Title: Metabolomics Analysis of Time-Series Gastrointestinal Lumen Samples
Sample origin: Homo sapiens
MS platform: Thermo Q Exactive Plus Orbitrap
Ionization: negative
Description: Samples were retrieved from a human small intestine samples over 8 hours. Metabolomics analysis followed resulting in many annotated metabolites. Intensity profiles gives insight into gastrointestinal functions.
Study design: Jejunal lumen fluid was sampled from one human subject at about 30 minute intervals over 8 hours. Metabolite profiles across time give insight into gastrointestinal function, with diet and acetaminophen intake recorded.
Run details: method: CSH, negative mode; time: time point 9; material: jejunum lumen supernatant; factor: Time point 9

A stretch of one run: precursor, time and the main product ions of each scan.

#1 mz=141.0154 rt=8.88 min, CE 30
No.|Mass|RelativeIntensity [%]
1|141.0153|100
2|118.0651|77
3|89.8639|72
4|84.0633|75

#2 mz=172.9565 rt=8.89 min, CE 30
No.|Mass|RelativeIntensity [%]
1|172.9565|19
2|154.9458|100

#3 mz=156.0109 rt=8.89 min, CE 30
No.|Mass|RelativeIntensity [%]
1|156.0109|100
2|92.0490|48
3|79.9796|4
4|78.9719|3

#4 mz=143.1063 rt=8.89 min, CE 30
No.|Mass|RelativeIntensity [%]
1|143.1070|100
2|109.7967|26
3|95.8595|26
4|94.3493|28

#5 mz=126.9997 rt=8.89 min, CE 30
No.|Mass|RelativeIntensity [%]
1|119.7247|100
2|89.2300|94
3|74.3570|91
4|74.3512|93

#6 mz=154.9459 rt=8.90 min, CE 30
No.|Mass|RelativeIntensity [%]
1|154.9458|100
2|120.7011|1
3|95.6766|1
4|84.5081|1
5|75.9776|1
6|72.9915|11

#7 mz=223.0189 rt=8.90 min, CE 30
No.|Mass|RelativeIntensity [%]
1|141.0154|100
2|99.0049|6

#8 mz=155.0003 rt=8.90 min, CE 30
No.|Mass|RelativeIntensity [%]
1|72.9917|100
2|70.8927|10

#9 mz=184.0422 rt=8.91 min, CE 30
No.|Mass|RelativeIntensity [%]
1|184.0422|100
2|166.0314|12
3|160.1979|1
4|94.9789|2
5|76.9685|5

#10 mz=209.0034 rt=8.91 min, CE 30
No.|Mass|RelativeIntensity [%]
1|171.0645|4
2|141.0156|21
3|126.9996|100
4|76.9685|4

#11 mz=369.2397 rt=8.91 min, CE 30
No.|Mass|RelativeIntensity [%]
1|280.3579|70
2|203.0769|100
3|115.3645|63
4|104.9746|62
5|99.3207|55

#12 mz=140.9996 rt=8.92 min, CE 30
No.|Mass|RelativeIntensity [%]
1|98.5932|95
2|82.6426|100
3|75.8803|93
4|74.8602|97
5|74.1484|95

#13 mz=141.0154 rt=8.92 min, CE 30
No.|Mass|RelativeIntensity [%]
1|85.3944|93
2|83.5856|100
3|82.4038|84

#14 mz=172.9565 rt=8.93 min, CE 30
No.|Mass|RelativeIntensity [%]
1|172.9565|20
2|154.9458|100

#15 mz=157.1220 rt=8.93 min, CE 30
No.|Mass|RelativeIntensity [%]
1|157.1219|100
2|113.9247|79
3|113.0951|5
4|98.9377|18
5|93.0521|5
6|89.0227|4
7|75.0072|21

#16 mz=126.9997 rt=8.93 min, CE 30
No.|Mass|RelativeIntensity [%]
1|87.7127|100

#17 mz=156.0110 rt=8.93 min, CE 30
No.|Mass|RelativeIntensity [%]
1|156.0110|100
2|92.0490|49
3|79.9794|3

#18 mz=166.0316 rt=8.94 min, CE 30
No.|Mass|RelativeIntensity [%]
1|95.9809|100
2|88.1120|76
3|73.0537|80

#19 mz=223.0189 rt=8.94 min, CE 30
No.|Mass|RelativeIntensity [%]
1|141.0154|100
2|99.0050|5

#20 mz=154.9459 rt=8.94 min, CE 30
No.|Mass|RelativeIntensity [%]
1|154.9459|100
2|101.9644|1
3|73.0278|1
4|72.9915|13

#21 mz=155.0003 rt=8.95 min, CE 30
No.|Mass|RelativeIntensity [%]
1|113.0586|8
2|94.9786|9
3|73.0281|12
4|72.9915|100

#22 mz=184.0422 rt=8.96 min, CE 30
No.|Mass|RelativeIntensity [%]
1|184.0422|100
2|182.0256|1
3|166.0316|9
4|94.9790|4
5|81.0767|1
6|76.9683|6

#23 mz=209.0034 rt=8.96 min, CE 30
No.|Mass|RelativeIntensity [%]
1|203.0667|5
2|141.0157|19
3|127.0361|4
4|126.9998|100
5|76.9687|7

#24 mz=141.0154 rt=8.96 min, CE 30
No.|Mass|RelativeIntensity [%]
1|132.6615|98
2|127.6300|94
3|121.7183|100
4|111.5656|88

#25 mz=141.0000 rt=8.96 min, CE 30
No.|Mass|RelativeIntensity [%]
1|117.7329|82
2|98.9542|100

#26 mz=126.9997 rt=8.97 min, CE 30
No.|Mass|RelativeIntensity [%]
1|105.9631|93
2|95.9678|100
3|80.0242|84

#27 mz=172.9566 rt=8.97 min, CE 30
No.|Mass|RelativeIntensity [%]
1|172.9565|20
2|154.9458|100

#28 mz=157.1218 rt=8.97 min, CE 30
No.|Mass|RelativeIntensity [%]
1|157.1219|100
2|113.9247|79
3|113.0955|8
4|98.9374|21
5|93.0522|9
6|89.0228|4
7|75.0072|19

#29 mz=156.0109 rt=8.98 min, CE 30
No.|Mass|RelativeIntensity [%]
1|156.0109|100
2|92.0490|44
3|79.9794|3
4|78.9718|2

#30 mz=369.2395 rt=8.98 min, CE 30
No.|Mass|RelativeIntensity [%]
1|345.3563|60
2|201.2320|100
3|157.6489|57
4|137.6891|52
5|107.4438|63
6|100.8317|56
7|97.6004|55
8|74.4598|54
9|72.2414|63

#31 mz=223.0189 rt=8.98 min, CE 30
No.|Mass|RelativeIntensity [%]
1|141.0154|100
2|99.0051|4

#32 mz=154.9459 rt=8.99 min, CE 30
No.|Mass|RelativeIntensity [%]
1|154.9458|100
2|150.5405|1
3|127.3362|1
4|94.9792|1
5|84.6163|1
6|72.9914|12
7|70.6385|1

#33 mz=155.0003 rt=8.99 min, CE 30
No.|Mass|RelativeIntensity [%]
1|83.8727|11
2|72.9915|100

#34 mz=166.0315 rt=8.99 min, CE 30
No.|Mass|RelativeIntensity [%]
1|160.7573|100
2|151.8061|98
3|102.5294|91

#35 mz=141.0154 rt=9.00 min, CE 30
No.|Mass|RelativeIntensity [%]
1|71.9008|100
2|70.3175|97

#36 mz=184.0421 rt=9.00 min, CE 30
No.|Mass|RelativeIntensity [%]
1|184.0422|100
2|182.0262|2
3|166.0318|10
4|158.2069|1
5|137.9739|1
6|94.9792|4
7|76.9685|5

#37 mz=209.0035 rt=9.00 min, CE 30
No.|Mass|RelativeIntensity [%]
1|141.0151|23
2|127.0357|5
3|126.9997|100

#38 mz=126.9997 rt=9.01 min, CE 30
No.|Mass|RelativeIntensity [%]
1|94.5667|95
2|78.5830|100

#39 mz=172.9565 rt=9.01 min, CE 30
No.|Mass|RelativeIntensity [%]
1|172.9565|20
2|154.9458|100

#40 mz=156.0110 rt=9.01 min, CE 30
No.|Mass|RelativeIntensity [%]
1|156.0110|100
2|92.0490|45
3|79.9794|3

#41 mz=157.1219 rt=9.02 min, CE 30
No.|Mass|RelativeIntensity [%]
1|157.1218|100
2|113.9246|96
3|113.0959|4
4|98.9376|24
5|93.0525|9
6|89.0229|10
7|75.0072|27

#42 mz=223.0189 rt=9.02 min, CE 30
No.|Mass|RelativeIntensity [%]
1|141.0515|5
2|141.0154|100
3|99.0047|6

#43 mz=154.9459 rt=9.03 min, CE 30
No.|Mass|RelativeIntensity [%]
1|154.9459|100
2|129.9855|1
3|87.0179|2
4|73.0279|1
5|72.9915|11

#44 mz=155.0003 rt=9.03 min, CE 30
No.|Mass|RelativeIntensity [%]
1|154.9982|9
2|73.0278|13
3|72.9916|100

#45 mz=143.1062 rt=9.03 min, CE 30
No.|Mass|RelativeIntensity [%]
1|143.1060|100
2|74.2952|19

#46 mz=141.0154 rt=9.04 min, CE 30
No.|Mass|RelativeIntensity [%]
1|90.4497|97
2|74.6500|100

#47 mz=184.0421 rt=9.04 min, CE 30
No.|Mass|RelativeIntensity [%]
1|184.0422|100
2|182.0267|3
3|166.0314|12
4|104.9259|1
5|94.9790|4
6|76.9685|5

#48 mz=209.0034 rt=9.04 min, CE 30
No.|Mass|RelativeIntensity [%]
1|166.9822|6
2|141.0151|25
3|126.9997|100

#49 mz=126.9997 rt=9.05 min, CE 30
No.|Mass|RelativeIntensity [%]
1|113.1797|94
2|97.2083|100
3|94.4150|88
4|94.1816|98
5|77.5168|87
6|76.2321|84

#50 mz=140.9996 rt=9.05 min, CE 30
No.|Mass|RelativeIntensity [%]
1|134.2136|100
2|128.8199|100
3|79.1893|88

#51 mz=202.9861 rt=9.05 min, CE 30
No.|Mass|RelativeIntensity [%]
1|202.9858|38
2|174.9911|100
3|160.9754|52
4|132.9805|8
5|121.0279|4
